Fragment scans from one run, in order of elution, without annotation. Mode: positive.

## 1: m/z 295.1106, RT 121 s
118.0648: 5, 175.0866: 16, 186.0843: 12, 189.0813: 5, 201.1361: 5, 203.1183: 22, 204.0820: 6, 216.1050: 6, 216.1267: 14, 229.1323: 38, 230.1386: 9, 231.1125: 63, 232.0936: 5, 232.1192: 13, 247.1441: 7, 250.1402: 5, 260.1171: 7, 261.1103: 6, 275.1366: 100, 276.1323: 11, 277.1521: 5, 293.1427: 10

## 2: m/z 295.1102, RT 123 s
120.0834: 7, 130.0671: 8, 144.0780: 5, 175.0883: 16, 186.0870: 10, 187.1231: 5, 201.1311: 7, 203.1137: 17, 204.1189: 5, 216.1281: 30, 229.1332: 39, 230.1205: 8, 231.1122: 68, 232.1210: 13, 247.1461: 19, 248.1374: 6, 248.1643: 5, 257.1223: 5, 275.1375: 100, 276.1428: 31, 277.1436: 6, 293.1292: 6

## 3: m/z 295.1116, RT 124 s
130.0644: 8, 163.0380: 6, 164.0691: 6, 175.0856: 18, 186.0894: 11, 187.0923: 7, 187.1181: 6, 191.0774: 6, 201.1323: 7, 203.0819: 12, 203.1155: 13, 216.1271: 24, 229.1330: 58, 230.1277: 7, 231.1089: 40, 232.1145: 9, 247.1406: 16, 257.1368: 6, 275.0679: 6, 275.1335: 100, 276.1412: 18, 293.1482: 9

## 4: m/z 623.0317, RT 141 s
287.9476: 4, 289.9457: 5, 291.9406: 5, 331.9541: 14, 333.9488: 4, 351.9569: 10, 353.9532: 4, 393.9665: 19, 395.9671: 5, 413.9750: 13, 415.9704: 14, 455.9840: 19, 457.9856: 8, 475.9961: 24, 477.9883: 42, 478.9766: 4, 478.9925: 4, 540.0052: 100, 541.0112: 10, 558.0188: 35, 559.0148: 5, 623.0327: 98

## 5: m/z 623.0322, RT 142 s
125.9926: 4, 269.9347: 5, 287.9473: 4, 289.9441: 8, 291.9424: 5, 309.9526: 4, 331.9494: 13, 351.9588: 8, 353.9581: 5, 373.9645: 6, 393.9706: 25, 413.9781: 12, 415.9716: 13, 455.9879: 21, 457.9852: 8, 475.9949: 23, 477.9881: 38, 478.9870: 5, 540.0060: 100, 541.0089: 11, 558.0174: 36, 623.0319: 92

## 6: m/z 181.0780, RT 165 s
101.0360: 7, 103.0601: 9, 107.0453: 7, 109.0309: 8, 117.0585: 6, 121.0687: 6, 124.0756: 6, 127.0529: 19, 128.0532: 17, 130.0692: 8, 134.0063: 7, 135.0566: 6, 135.0905: 9, 136.1007: 9, 136.9625: 6, 140.0561: 7, 146.0581: 12, 150.0564: 9, 153.0549: 24, 154.0661: 100, 155.0628: 37, 179.0587: 32

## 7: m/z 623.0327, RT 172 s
125.9918: 7, 269.9386: 4, 287.9472: 4, 289.9440: 8, 331.9545: 12, 351.9613: 11, 352.9477: 5, 373.9639: 4, 393.9702: 21, 395.9663: 5, 413.9772: 16, 415.9715: 14, 455.9877: 21, 457.9789: 7, 475.9916: 23, 477.9894: 44, 478.9834: 6, 540.0061: 100, 541.0097: 11, 558.0170: 35, 559.0213: 5, 623.0328: 91

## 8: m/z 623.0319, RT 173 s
125.9916: 6, 269.9383: 5, 287.9479: 4, 289.9416: 9, 291.9381: 5, 331.9529: 13, 351.9580: 9, 353.9510: 6, 373.9534: 4, 393.9706: 24, 395.9659: 5, 413.9785: 17, 415.9683: 11, 455.9873: 18, 457.9783: 7, 475.9938: 25, 477.9873: 38, 478.9928: 5, 540.0052: 100, 541.0069: 12, 558.0165: 33, 623.0330: 78

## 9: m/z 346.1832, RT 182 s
107.0523: 12, 123.0821: 18, 151.0753: 20, 152.0639: 12, 153.0707: 11, 157.1053: 13, 161.1314: 21, 167.0705: 11, 171.0749: 11, 171.1176: 40, 189.1272: 33, 193.1281: 15, 199.1162: 21, 204.0640: 11, 217.0807: 13, 217.1190: 34, 233.0352: 26, 235.1299: 28, 251.0466: 30, 326.1513: 13, 327.0784: 100, 328.0849: 31

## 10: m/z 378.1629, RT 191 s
136.0735: 4, 148.0382: 4, 164.0695: 8, 212.1095: 7, 214.1254: 4, 215.0835: 9, 215.1222: 6, 229.0922: 4, 229.1339: 13, 230.1201: 7, 240.1012: 8, 241.0964: 5, 243.1122: 14, 255.1129: 4, 256.0949: 4, 257.0556: 4, 257.1286: 100, 258.1147: 63, 259.1165: 8, 285.1238: 59, 286.1076: 10, 301.1119: 6

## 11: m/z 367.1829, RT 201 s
133.0996: 9, 136.0799: 9, 137.0616: 8, 146.0602: 17, 152.0694: 42, 153.0682: 8, 164.0700: 10, 168.1007: 19, 194.0812: 100, 195.0780: 10, 207.0971: 8, 208.1112: 8, 209.1043: 7, 212.0903: 14, 215.1118: 8, 229.1321: 10, 257.1317: 22, 258.1075: 10, 258.1328: 8, 269.1264: 11, 285.1213: 10, 367.1868: 9

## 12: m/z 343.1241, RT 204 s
135.1142: 13, 141.1005: 13, 147.1192: 12, 152.0628: 9, 153.0674: 13, 168.0974: 9, 169.0664: 13, 175.1176: 10, 194.0853: 11, 197.1336: 9, 216.0280: 10, 219.0909: 11, 229.0825: 11, 233.0237: 19, 233.1154: 12, 251.0414: 13, 281.1161: 20, 325.0774: 10, 325.1160: 28, 326.1245: 10, 327.0740: 100, 343.1264: 10

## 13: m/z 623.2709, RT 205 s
125.9905: 5, 257.1296: 31, 285.1239: 7, 287.9458: 6, 289.9384: 8, 291.9409: 5, 303.1312: 25, 331.9526: 10, 333.9494: 6, 351.9613: 13, 373.9625: 6, 393.9685: 19, 413.9763: 14, 415.9674: 14, 455.9867: 19, 457.9842: 7, 475.9930: 24, 477.9881: 37, 540.0073: 100, 541.0049: 14, 558.0179: 32, 559.0192: 5

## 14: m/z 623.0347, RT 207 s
125.9898: 5, 257.1257: 6, 287.9437: 4, 289.9458: 6, 291.9386: 5, 303.1337: 10, 331.9557: 10, 351.9561: 8, 353.9558: 4, 393.9686: 21, 395.9648: 5, 413.9749: 11, 415.9736: 13, 455.9884: 18, 457.9796: 6, 475.9934: 23, 477.9889: 35, 540.0061: 100, 541.0079: 12, 558.0171: 32, 559.0183: 5, 623.0319: 99

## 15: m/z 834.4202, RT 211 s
227.1429: 1, 257.1289: 17, 258.1302: 3, 259.1400: 2, 285.1224: 5, 301.1173: 2, 303.1324: 100, 304.0573: 2, 304.1199: 35, 305.1221: 6, 319.2420: 1, 321.1241: 2, 321.1468: 3, 337.2472: 6, 460.2555: 1, 462.2641: 17, 463.2703: 6, 464.2605: 2, 480.2795: 4, 481.2884: 2, 498.2885: 1, 623.3118: 1

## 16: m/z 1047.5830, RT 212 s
335.2364: 29, 337.2501: 13, 460.2504: 98, 461.2537: 30, 462.2642: 84, 463.2682: 25, 464.2669: 8, 478.2604: 100, 479.2644: 34, 480.2726: 43, 481.2794: 13, 494.2574: 8, 496.2714: 86, 497.2755: 28, 498.2817: 27, 512.2653: 7, 514.2811: 64, 515.2874: 18, 516.2942: 15, 530.2769: 9, 532.2939: 70, 533.2945: 21

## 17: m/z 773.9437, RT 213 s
126.0214: 1, 208.0641: 1, 227.1426: 1, 319.2406: 3, 337.2505: 14, 338.2542: 4, 462.2654: 100, 463.2687: 29, 464.2664: 8, 465.2674: 2, 480.2752: 42, 481.2788: 12, 482.2779: 4, 498.2860: 29, 499.2902: 9, 500.2881: 3, 516.2971: 12, 517.2999: 3, 518.2971: 1

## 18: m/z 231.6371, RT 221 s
105.0666: 14, 108.0113: 29, 119.0860: 14, 126.0205: 100, 133.0978: 22, 143.0879: 18, 145.1011: 35, 147.1118: 11, 157.1033: 20, 159.1131: 14, 169.0969: 14, 171.1173: 16, 173.1339: 13, 185.1337: 23, 196.1211: 13, 197.1310: 21, 199.1496: 43, 201.1654: 23, 211.1494: 12, 213.1617: 24, 215.1808: 11, 227.1816: 17

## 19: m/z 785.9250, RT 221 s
227.1429: 3, 319.2458: 4, 337.2514: 19, 338.2506: 6, 413.2655: 5, 462.1678: 5, 462.2647: 100, 463.2689: 31, 464.2683: 12, 480.2742: 36, 481.2801: 13, 482.2795: 3, 498.2870: 21, 499.2953: 6, 502.2607: 5, 516.3050: 6, 517.3005: 3, 520.2708: 9, 521.2720: 4, 538.2809: 45, 539.2793: 13, 540.2774: 5

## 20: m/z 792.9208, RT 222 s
208.0602: 2, 227.1432: 2, 319.2395: 3, 337.2512: 19, 338.2546: 5, 462.2656: 100, 463.2695: 33, 464.2679: 8, 465.2703: 2, 480.2758: 31, 481.2792: 8, 482.2774: 4, 498.2862: 14, 499.2898: 6, 500.2148: 15, 500.2964: 2, 501.2124: 3, 516.2961: 4, 517.2950: 1, 518.2258: 5, 536.2352: 2, 554.2444: 8

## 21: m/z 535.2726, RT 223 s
126.0225: 6, 199.1489: 4, 208.0653: 9, 209.1335: 3, 213.1619: 4, 227.1411: 7, 319.2409: 10, 320.2448: 3, 337.2514: 31, 338.2569: 9, 462.2649: 100, 463.2694: 32, 464.2692: 8, 480.2776: 8, 481.2394: 3, 481.2750: 2, 498.2839: 3, 500.2162: 28, 501.2166: 8, 502.2185: 3, 518.2239: 16, 519.2271: 4

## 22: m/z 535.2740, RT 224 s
126.0216: 6, 199.1488: 3, 208.0646: 7, 209.1324: 3, 213.1659: 3, 227.1441: 8, 227.1793: 3, 319.2406: 9, 320.2430: 3, 337.2513: 35, 338.2554: 10, 462.2660: 100, 463.2691: 30, 464.2675: 11, 465.2639: 2, 480.2781: 7, 481.2442: 4, 500.2132: 34, 501.2186: 10, 502.2104: 3, 518.2241: 19, 519.2310: 5

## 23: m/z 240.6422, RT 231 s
108.0112: 18, 126.0218: 100, 128.0186: 9, 131.0838: 7, 143.0851: 14, 145.1008: 18, 147.1205: 10, 157.1017: 15, 159.1155: 15, 169.1056: 11, 181.0760: 8, 183.1192: 12, 185.1310: 14, 195.1154: 10, 197.1321: 11, 199.0883: 7, 199.1490: 15, 201.1629: 8, 211.1473: 18, 213.1646: 14, 227.1807: 9, 237.1636: 12

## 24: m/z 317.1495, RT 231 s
122.0636: 3, 174.0836: 3, 187.0844: 3, 189.1069: 3, 201.1073: 5, 201.1359: 6, 212.1067: 13, 213.1062: 5, 214.0918: 3, 214.1185: 8, 215.1229: 5, 228.0859: 5, 229.1322: 54, 230.1350: 10, 240.0981: 4, 242.1089: 6, 243.1154: 7, 255.1152: 4, 257.0489: 3, 257.1263: 100, 258.1303: 24, 285.1251: 8

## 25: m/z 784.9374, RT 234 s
319.2471: 4, 337.2523: 16, 338.2556: 6, 395.2529: 5, 413.2657: 9, 462.1446: 3, 462.2664: 100, 463.2687: 28, 464.2715: 10, 465.2770: 3, 480.2761: 39, 481.2803: 15, 482.2771: 3, 498.2859: 21, 499.2921: 6, 502.2564: 7, 516.2953: 10, 520.2675: 18, 521.2734: 6, 538.2802: 93, 539.2830: 29, 540.2823: 10

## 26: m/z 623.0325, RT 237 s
269.9369: 4, 287.9483: 4, 289.9439: 7, 291.9354: 5, 331.9547: 12, 351.9578: 8, 353.9507: 4, 373.9622: 4, 393.9691: 23, 413.9750: 12, 415.9716: 15, 416.9594: 4, 455.9874: 20, 457.9832: 6, 475.9923: 20, 477.9889: 39, 478.9809: 6, 540.0067: 99, 541.0097: 13, 558.0168: 33, 559.0179: 5, 623.0325: 100

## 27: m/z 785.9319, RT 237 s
319.2415: 4, 337.2513: 16, 338.2539: 6, 412.2830: 3, 413.2667: 5, 462.2661: 100, 463.2712: 31, 464.2682: 9, 480.2020: 4, 480.2771: 39, 481.2824: 12, 482.2807: 4, 498.2892: 22, 499.2932: 7, 502.2643: 5, 516.2988: 8, 517.3011: 3, 520.2690: 12, 521.2686: 3, 538.2802: 63, 539.2850: 14, 540.2881: 7

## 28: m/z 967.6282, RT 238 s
144.1053: 3, 337.2517: 13, 338.2541: 4, 398.3025: 100, 399.2199: 3, 399.3080: 29, 400.3094: 3, 416.3171: 52, 417.3168: 13, 434.3209: 24, 435.3306: 10, 452.3367: 67, 453.3383: 23, 454.3476: 4, 462.2645: 33, 463.2701: 12, 464.2563: 3, 480.2729: 11, 481.2851: 3, 498.2956: 6, 516.3015: 2, 538.2770: 5

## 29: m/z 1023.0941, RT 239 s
337.2473: 6, 412.2801: 10, 413.2837: 5, 430.2944: 15, 448.3065: 6, 449.3034: 5, 462.2658: 56, 463.2687: 17, 464.2732: 8, 466.3096: 9, 480.2769: 62, 481.2811: 18, 482.2805: 8, 498.2860: 100, 499.2931: 30, 500.2816: 11, 516.2949: 33, 517.3027: 11, 538.2748: 5, 554.2468: 5, 1013.5897: 9, 1014.5893: 6

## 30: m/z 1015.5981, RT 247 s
337.2513: 14, 338.2520: 3, 339.2638: 3, 462.2659: 93, 463.2698: 29, 464.2813: 100, 465.2830: 29, 466.2841: 8, 480.2777: 40, 481.2812: 13, 482.2906: 24, 483.2949: 6, 498.2876: 22, 499.2905: 7, 500.3028: 21, 501.3039: 6, 504.2775: 2, 516.2963: 8, 517.3024: 2, 522.2866: 6, 523.2900: 3, 1015.5964: 2

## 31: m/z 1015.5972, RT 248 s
337.2510: 12, 338.2543: 3, 339.2684: 3, 428.2800: 3, 462.2661: 89, 463.2689: 25, 464.2801: 100, 465.2852: 34, 466.2806: 10, 480.2766: 38, 481.2791: 11, 482.2904: 22, 483.2912: 6, 498.2887: 22, 499.2906: 7, 500.3022: 19, 501.3045: 6, 503.3139: 4, 516.3004: 7, 521.3181: 3, 522.2849: 7, 523.2916: 4

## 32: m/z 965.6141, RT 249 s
319.2383: 2, 321.2606: 2, 337.2518: 10, 338.2517: 3, 339.2675: 4, 412.2821: 46, 413.2855: 12, 414.2922: 2, 430.2949: 28, 431.2987: 8, 446.2969: 2, 448.3010: 5, 464.2814: 100, 465.2844: 30, 466.2205: 2, 466.2947: 11, 467.3114: 3, 482.2949: 14, 483.2933: 4, 484.2899: 2, 500.3040: 11, 501.3024: 3

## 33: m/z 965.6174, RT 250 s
126.0233: 2, 337.2447: 8, 338.2508: 2, 339.2678: 4, 340.2669: 2, 354.1751: 2, 412.2840: 44, 413.2879: 15, 414.2892: 2, 430.2943: 20, 431.2954: 5, 448.3074: 5, 464.1640: 3, 464.2821: 100, 465.2853: 33, 466.2949: 13, 467.2801: 2, 467.3139: 2, 482.2929: 16, 483.2990: 4, 500.3037: 12, 501.3052: 2

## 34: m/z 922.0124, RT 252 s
126.0224: 2, 208.0645: 1, 303.1326: 2, 321.2552: 2, 337.2540: 2, 339.2702: 4, 368.2922: 1, 382.2035: 1, 462.2626: 12, 463.2702: 4, 464.2815: 100, 465.2841: 22, 466.2837: 5, 480.2765: 3, 481.2849: 1, 482.2888: 14, 483.2959: 3, 498.2801: 1, 500.3031: 12, 501.3054: 3, 789.9957: 1, 922.0142: 29

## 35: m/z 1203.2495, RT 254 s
339.2681: 1, 408.3129: 2, 464.2808: 48, 465.1948: 2, 465.2836: 14, 466.2860: 4, 467.2870: 1, 482.2935: 39, 483.2973: 13, 484.2819: 3, 500.3029: 100, 501.1679: 1, 501.3058: 27, 502.3028: 11, 503.3048: 2, 906.5823: 2, 907.5997: 2, 999.6021: 25, 1000.6054: 19, 1001.6061: 9, 1002.5997: 3, 1003.6122: 2

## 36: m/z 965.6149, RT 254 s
335.2350: 10, 336.2373: 3, 337.2524: 3, 339.2646: 3, 410.2662: 14, 411.2718: 4, 412.2815: 13, 413.2909: 4, 428.2767: 12, 429.2848: 4, 430.2940: 8, 431.2944: 2, 446.2885: 21, 447.2914: 6, 448.2996: 3, 464.2829: 100, 465.2859: 29, 466.2850: 9, 482.2947: 16, 483.2968: 4, 500.3025: 12, 501.3070: 3

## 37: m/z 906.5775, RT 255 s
126.0203: 3, 208.0676: 3, 215.1804: 2, 339.2664: 7, 340.2672: 3, 382.2042: 2, 390.2969: 3, 405.2594: 2, 406.2934: 2, 408.3074: 6, 428.2731: 3, 446.2863: 2, 447.2859: 2, 464.1434: 3, 464.2815: 100, 465.1870: 2, 465.2854: 32, 466.2802: 10, 482.2901: 10, 483.2921: 3, 484.2856: 2, 500.3022: 9

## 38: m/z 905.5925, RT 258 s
335.2365: 4, 339.2632: 4, 340.2643: 2, 352.2572: 2, 353.2454: 5, 354.2478: 2, 370.2731: 2, 371.2593: 2, 388.2827: 6, 389.2739: 4, 390.2741: 3, 390.2956: 3, 406.2941: 19, 407.2936: 4, 408.3057: 7, 464.2819: 100, 465.2842: 28, 466.2858: 8, 482.2914: 14, 483.2965: 5, 500.3034: 8, 501.3057: 2

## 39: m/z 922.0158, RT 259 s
126.0224: 1, 208.0646: 1, 339.2676: 5, 340.2619: 1, 354.1708: 2, 462.2707: 3, 464.2817: 100, 465.2849: 24, 466.2833: 4, 482.2878: 16, 483.2978: 4, 484.2885: 1, 500.3033: 14, 501.3018: 2, 922.0130: 26

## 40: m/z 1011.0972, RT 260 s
412.2852: 4, 430.2967: 5, 462.2689: 29, 464.2812: 100, 465.2848: 26, 466.2799: 7, 480.2763: 25, 481.2805: 5, 482.2930: 46, 483.2932: 11, 484.2947: 4, 498.2853: 27, 500.3029: 83, 501.3070: 24, 502.3010: 8, 504.2728: 4, 516.2982: 12, 522.2863: 45, 523.2906: 16, 524.2756: 4, 999.6094: 9, 1000.6052: 5

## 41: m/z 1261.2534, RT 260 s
462.2672: 4, 464.2833: 48, 465.2897: 13, 466.2754: 4, 480.2806: 4, 482.2203: 4, 482.2937: 26, 483.2958: 12, 498.2960: 4, 500.3035: 100, 501.3097: 25, 502.3085: 9, 516.3004: 4, 522.2759: 22, 523.2774: 10, 999.6030: 19, 1000.5980: 12, 1001.5923: 6, 1015.5972: 6, 1021.5634: 8, 1021.6000: 11, 1022.5723: 5

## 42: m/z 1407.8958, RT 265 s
460.3001: 2, 464.2825: 22, 465.2866: 6, 466.2847: 2, 478.3217: 3, 482.2912: 28, 483.2937: 9, 484.2946: 2, 496.3256: 14, 497.3351: 3, 500.3030: 100, 501.3075: 31, 502.3041: 8, 523.3375: 5, 995.6284: 5, 996.6451: 3, 997.6466: 2, 999.6024: 56, 1000.6063: 36, 1001.4614: 2, 1001.6097: 17, 1002.6166: 6

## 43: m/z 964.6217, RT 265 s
335.2372: 8, 337.2516: 10, 339.2657: 5, 394.2724: 18, 395.2740: 4, 410.2687: 10, 411.2983: 32, 412.2880: 19, 413.2903: 5, 428.2759: 21, 429.3079: 34, 430.3065: 11, 446.2875: 24, 447.3184: 18, 448.3205: 6, 464.2823: 100, 465.2894: 33, 466.2856: 9, 466.3226: 5, 482.2946: 15, 483.2915: 5, 500.3009: 11

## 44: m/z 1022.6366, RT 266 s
337.2512: 20, 338.2561: 5, 394.2720: 64, 395.2759: 18, 412.2835: 38, 413.2876: 11, 430.2938: 4, 464.2808: 12, 465.2806: 4, 469.3056: 72, 470.3029: 27, 471.2982: 5, 487.3153: 100, 488.3161: 34, 489.3156: 6, 505.3262: 62, 506.3262: 20, 507.3310: 4, 522.2856: 8, 523.3362: 91, 524.3373: 27, 525.3398: 6

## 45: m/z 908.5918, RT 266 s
126.0212: 1, 339.2673: 5, 340.2711: 1, 464.2810: 100, 465.2850: 31, 466.2830: 9, 467.2842: 1, 482.2916: 16, 483.2954: 4, 484.2928: 1, 500.3017: 12, 501.3061: 4, 502.3031: 1

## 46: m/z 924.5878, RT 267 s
126.0209: 1, 337.2526: 2, 339.2660: 5, 340.2709: 1, 353.2442: 1, 428.2807: 1, 462.2633: 6, 463.2704: 2, 464.2813: 100, 465.2848: 30, 466.2835: 8, 467.2832: 1, 480.2776: 2, 482.2921: 18, 483.2952: 5, 484.2950: 2, 500.3021: 14, 501.3067: 5, 502.3042: 1, 922.0148: 8, 923.0159: 2

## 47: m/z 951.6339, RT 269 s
144.1007: 1, 319.2407: 1, 337.2500: 7, 338.2547: 2, 398.3036: 87, 399.3077: 26, 400.3088: 4, 416.3136: 57, 417.3181: 17, 418.3226: 3, 434.3243: 39, 435.3281: 11, 436.3329: 2, 452.3347: 100, 453.3380: 27, 454.3421: 4, 464.2816: 10, 465.2856: 3, 482.2932: 2, 500.3029: 2

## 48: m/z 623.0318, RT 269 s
269.9383: 4, 287.9472: 5, 289.9434: 7, 290.9259: 4, 291.9399: 4, 329.9550: 4, 331.9510: 9, 351.9565: 9, 393.9699: 21, 395.9697: 4, 413.9775: 15, 415.9739: 13, 455.9874: 17, 457.9874: 6, 475.9917: 20, 477.9890: 39, 478.9811: 5, 540.0060: 100, 541.0073: 13, 558.0176: 34, 559.0224: 4, 623.0315: 95

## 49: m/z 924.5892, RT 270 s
126.0219: 2, 337.2529: 2, 339.2675: 4, 353.2455: 3, 371.2553: 3, 389.2715: 2, 410.2714: 2, 428.2790: 2, 462.2660: 8, 463.2677: 3, 464.2816: 100, 465.2844: 30, 466.2824: 9, 467.2808: 2, 480.2734: 3, 482.2925: 19, 483.2930: 4, 500.3030: 15, 501.3030: 4, 502.3068: 2, 922.0151: 14, 923.0151: 3

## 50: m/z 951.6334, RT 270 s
144.1015: 3, 319.2417: 3, 337.2525: 11, 338.2534: 3, 398.2024: 3, 398.3030: 100, 399.3059: 28, 400.3061: 3, 416.3141: 59, 417.3174: 15, 418.3178: 2, 434.3244: 38, 435.3285: 12, 452.3353: 78, 453.3384: 22, 454.3382: 3, 464.2812: 37, 465.2853: 12, 466.2842: 5, 482.2879: 6, 483.2971: 2, 500.3011: 4

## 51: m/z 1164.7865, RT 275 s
337.2469: 1, 412.2829: 14, 413.2862: 4, 430.2931: 31, 431.2979: 9, 432.3006: 2, 448.3039: 27, 449.3075: 8, 450.3080: 2, 466.3135: 100, 467.3175: 28, 468.3215: 5, 931.6249: 50, 932.4274: 1, 932.6288: 29, 933.6295: 10, 934.6324: 2

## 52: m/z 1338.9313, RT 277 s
337.2501: 1, 354.2729: 2, 372.2879: 5, 390.2976: 2, 408.3080: 16, 409.3126: 4, 412.2827: 18, 413.2858: 6, 430.2937: 36, 431.2961: 10, 448.3042: 32, 449.3078: 10, 450.3105: 2, 466.3145: 100, 467.3187: 29, 468.3218: 5, 873.6196: 18, 874.6219: 11, 875.6321: 3, 931.6251: 13, 932.6291: 9, 933.6308: 2

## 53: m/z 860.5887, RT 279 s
245.1530: 6, 271.1693: 8, 335.2367: 16, 336.2389: 5, 339.2690: 6, 353.2466: 66, 354.2513: 18, 371.2553: 28, 372.2609: 7, 389.2664: 36, 390.2698: 9, 398.3040: 8, 412.2841: 4, 416.3137: 4, 452.3389: 5, 464.2805: 100, 465.2836: 29, 466.2853: 9, 482.2910: 17, 483.2935: 5, 500.3036: 12, 504.2603: 6

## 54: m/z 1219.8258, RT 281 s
271.1642: 4, 335.2353: 11, 353.2475: 75, 354.2496: 21, 355.2563: 9, 371.2567: 53, 372.2659: 15, 373.2690: 11, 389.2651: 100, 390.2738: 31, 407.2764: 71, 408.3006: 32, 409.2971: 8, 412.2859: 5, 430.2911: 8, 448.3026: 6, 464.2841: 5, 466.3164: 10, 480.3291: 5, 500.3025: 5, 813.5526: 21, 814.5518: 14

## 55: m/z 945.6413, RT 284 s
337.2522: 22, 339.2655: 5, 412.2841: 71, 413.2860: 16, 414.2968: 13, 426.2989: 36, 427.3028: 10, 430.2938: 57, 431.2979: 12, 432.3102: 5, 444.3107: 21, 445.3134: 6, 448.3046: 23, 449.3092: 5, 462.3190: 12, 464.2818: 100, 465.2852: 22, 466.3141: 33, 467.3185: 7, 480.3322: 11, 482.2920: 13, 500.3004: 10

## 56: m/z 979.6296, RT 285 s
337.2529: 22, 412.2835: 64, 413.2882: 15, 414.2992: 30, 426.2986: 36, 427.3026: 10, 430.2919: 42, 431.2967: 13, 432.3076: 14, 444.3134: 22, 447.3071: 13, 448.3049: 16, 462.2675: 40, 462.3192: 12, 463.2718: 12, 464.2820: 100, 465.2841: 21, 466.3171: 17, 480.2773: 15, 480.3275: 16, 482.2940: 19, 500.3040: 13

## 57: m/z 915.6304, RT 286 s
158.0814: 2, 227.1440: 2, 319.2399: 5, 320.2455: 1, 321.2579: 2, 337.2516: 21, 338.2540: 6, 339.2661: 5, 412.2826: 100, 413.2863: 28, 414.2979: 63, 415.3016: 17, 416.3071: 3, 430.2933: 59, 431.2971: 17, 432.3078: 25, 433.3120: 7, 434.3111: 1, 448.3038: 19, 449.3069: 6, 466.3144: 19, 467.3199: 6

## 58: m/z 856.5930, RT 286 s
321.2588: 4, 337.2500: 9, 339.2669: 12, 340.2721: 4, 353.2465: 3, 354.2758: 7, 355.2652: 5, 356.2906: 3, 372.2865: 2, 412.2826: 18, 413.2859: 5, 414.2977: 100, 415.3019: 29, 416.3048: 5, 430.2938: 21, 431.2971: 6, 432.3071: 24, 433.3121: 7, 448.3050: 9, 449.3084: 3, 464.2831: 2, 466.3119: 3

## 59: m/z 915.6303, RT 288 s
309.2571: 10, 310.2597: 3, 319.2397: 2, 337.2515: 11, 338.2552: 3, 355.2622: 16, 356.2650: 5, 373.2723: 10, 374.2753: 3, 412.2830: 31, 413.2857: 10, 414.2940: 3, 430.2936: 30, 431.2972: 9, 432.3037: 2, 448.3034: 100, 449.3073: 33, 450.3117: 6, 466.3134: 5, 467.3198: 1, 470.2870: 6, 471.2891: 1

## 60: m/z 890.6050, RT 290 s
172.0967: 3, 319.2405: 8, 337.2512: 31, 338.2556: 13, 371.2570: 6, 412.2826: 12, 413.2878: 3, 426.2981: 100, 427.3018: 56, 428.3045: 10, 430.2930: 10, 431.2956: 3, 444.3092: 38, 445.3125: 22, 446.3148: 5, 448.3029: 5, 462.3193: 12, 463.3224: 5, 466.3155: 8, 480.3294: 15, 481.3335: 9, 488.2975: 6

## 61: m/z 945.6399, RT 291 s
172.0957: 2, 227.1415: 2, 319.2415: 6, 337.2510: 26, 338.2557: 7, 412.2831: 25, 413.2861: 7, 426.2985: 100, 427.3019: 30, 428.3048: 4, 430.2939: 16, 431.2973: 5, 444.3089: 49, 445.3120: 15, 446.3163: 3, 448.3044: 6, 462.3184: 18, 463.3221: 5, 466.3143: 6, 480.3292: 27, 481.3343: 7, 502.3134: 2

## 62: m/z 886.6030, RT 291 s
172.0971: 2, 213.1631: 2, 227.1430: 2, 319.2413: 6, 337.2501: 26, 338.2537: 7, 371.2579: 2, 412.2812: 6, 414.3011: 2, 426.2981: 100, 427.3021: 27, 428.3044: 4, 430.2939: 7, 444.3084: 41, 445.3130: 12, 446.3149: 2, 448.3036: 4, 462.3192: 14, 463.3269: 4, 466.3152: 3, 480.3300: 16, 481.3339: 5

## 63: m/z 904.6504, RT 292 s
227.1429: 2, 319.2408: 4, 337.2511: 20, 338.2540: 6, 412.2826: 100, 413.2865: 30, 414.2911: 5, 426.2978: 5, 427.3028: 2, 430.2936: 64, 431.2973: 18, 432.2996: 3, 444.3086: 3, 448.3049: 22, 449.3076: 7, 462.3214: 2, 464.2829: 10, 465.2870: 2, 466.3142: 24, 467.3191: 7, 480.3303: 3, 502.3129: 3

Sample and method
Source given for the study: animalia
Instrument: maXis
Preparation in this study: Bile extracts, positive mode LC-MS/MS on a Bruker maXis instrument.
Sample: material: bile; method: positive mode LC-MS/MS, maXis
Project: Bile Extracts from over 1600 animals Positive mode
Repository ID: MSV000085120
